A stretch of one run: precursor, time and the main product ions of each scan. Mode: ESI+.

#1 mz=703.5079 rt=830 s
703.5084 100
354.2444 60
591.3804 22
355.2502 14
479.2628 12
548.4454 10
592.3892 10
648.4512 8
661.4861 8
629.4706 7
446.1149 6
671.5704 6
465.2498 6
701.5474 6

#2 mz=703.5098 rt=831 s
703.5083 100
354.2449 37
591.3815 22
479.2578 12
592.3867 11
548.4460 6
461.2445 5
355.2462 5
480.2634 5
446.1185 3
701.4755 2
593.3904 2
367.1269 2
627.4663 2

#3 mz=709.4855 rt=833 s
354.2455 100
355.2476 28
707.4798 22
705.5152 20
706.5161 13
548.4494 11
356.2383 8
549.4543 7
294.2268 6
593.3832 6
357.2532 5
236.2348 5
592.3817 4
237.2437 4

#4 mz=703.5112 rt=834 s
703.5145 100
591.3886 27
479.2629 10
354.2469 7
592.3915 6
480.2685 3
461.2523 2
593.3974 2
349.1238 1
367.1407 1
647.4493 1
548.4538 1
701.5484 1
481.2663 1

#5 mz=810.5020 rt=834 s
535.2733 100
536.2737 35
534.2625 33
703.5130 7
396.2550 7
537.2742 6
507.2818 6
807.5386 6
146.1186 5
461.2328 5
307.0853 4
810.5002 4
808.5379 4
535.3531 4

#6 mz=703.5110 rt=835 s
703.5137 100
591.3890 29
479.2628 10
592.3920 10
354.2477 3
480.2625 3
593.3952 3
461.2531 2
367.1361 1
352.2301 1
701.5334 1
517.3079 1
594.3965 1
548.4584 1

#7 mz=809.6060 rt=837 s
535.2718 100
534.2639 40
536.2718 21
809.6171 19
807.5455 14
146.1181 7
537.2758 5
507.2751 5
163.0761 4
703.5082 4
704.5129 4
128.1051 4
147.1223 4
535.3624 3

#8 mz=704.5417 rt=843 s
704.5380 100
354.2440 54
286.1436 50
322.1645 37
701.5283 34
323.1704 24
304.1538 22
190.1186 21
352.2287 20
350.1576 19
548.4395 19
355.2486 19
191.1268 18
591.3835 16

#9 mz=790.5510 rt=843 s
128.1070 100
130.1593 30
664.4520 15
663.4479 14
551.3292 9
496.2623 8
131.1600 8
122.0941 7
439.2107 6
129.1109 5
553.3389 5
123.0894 5
495.2761 5
788.6371 5

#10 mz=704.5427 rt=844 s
704.5451 100
354.2451 72
286.1425 31
352.2302 30
350.1622 26
495.2660 26
322.1649 26
663.4594 26
551.3257 24
304.1534 22
462.2817 20
463.2857 19
355.2537 16
479.2666 16

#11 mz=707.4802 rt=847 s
354.2460 100
705.4694 67
707.4827 61
352.2290 42
495.2662 34
355.2482 25
253.1966 19
356.2541 19
703.5106 18
548.4467 18
704.5357 16
663.4477 16
646.4441 14
551.3305 13

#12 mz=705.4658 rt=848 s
354.2463 100
705.4721 41
703.5085 37
355.2503 37
352.2318 28
253.1982 23
548.4461 22
320.2040 22
663.4586 20
551.3260 17
495.2629 16
254.2025 14
702.4076 12
549.4589 12

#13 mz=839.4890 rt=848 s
839.4921 100
175.1230 45
583.2498 30
178.1573 26
176.1432 24
173.0772 24
581.2397 16
172.1123 14
584.2518 12
837.4666 11
279.0781 8
183.1153 8
665.4525 8
176.1223 8

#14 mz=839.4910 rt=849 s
839.4909 100
175.1241 40
583.2498 27
837.4766 20
584.2596 13
176.1431 10
172.1147 9
178.1559 8
585.2499 7
176.1240 6
177.1390 5
173.0771 5
176.0999 5
174.1268 5

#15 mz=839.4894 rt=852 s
839.4898 100
583.2510 36
617.5097 11
585.2504 11
584.2623 9
580.5512 7
837.4797 6
837.0170 6
437.4042 5
583.1802 5
250.9039 5
618.5033 5
286.9837 5
353.2658 4

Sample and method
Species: Cyanobacteria
Mass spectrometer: maXis
Preparation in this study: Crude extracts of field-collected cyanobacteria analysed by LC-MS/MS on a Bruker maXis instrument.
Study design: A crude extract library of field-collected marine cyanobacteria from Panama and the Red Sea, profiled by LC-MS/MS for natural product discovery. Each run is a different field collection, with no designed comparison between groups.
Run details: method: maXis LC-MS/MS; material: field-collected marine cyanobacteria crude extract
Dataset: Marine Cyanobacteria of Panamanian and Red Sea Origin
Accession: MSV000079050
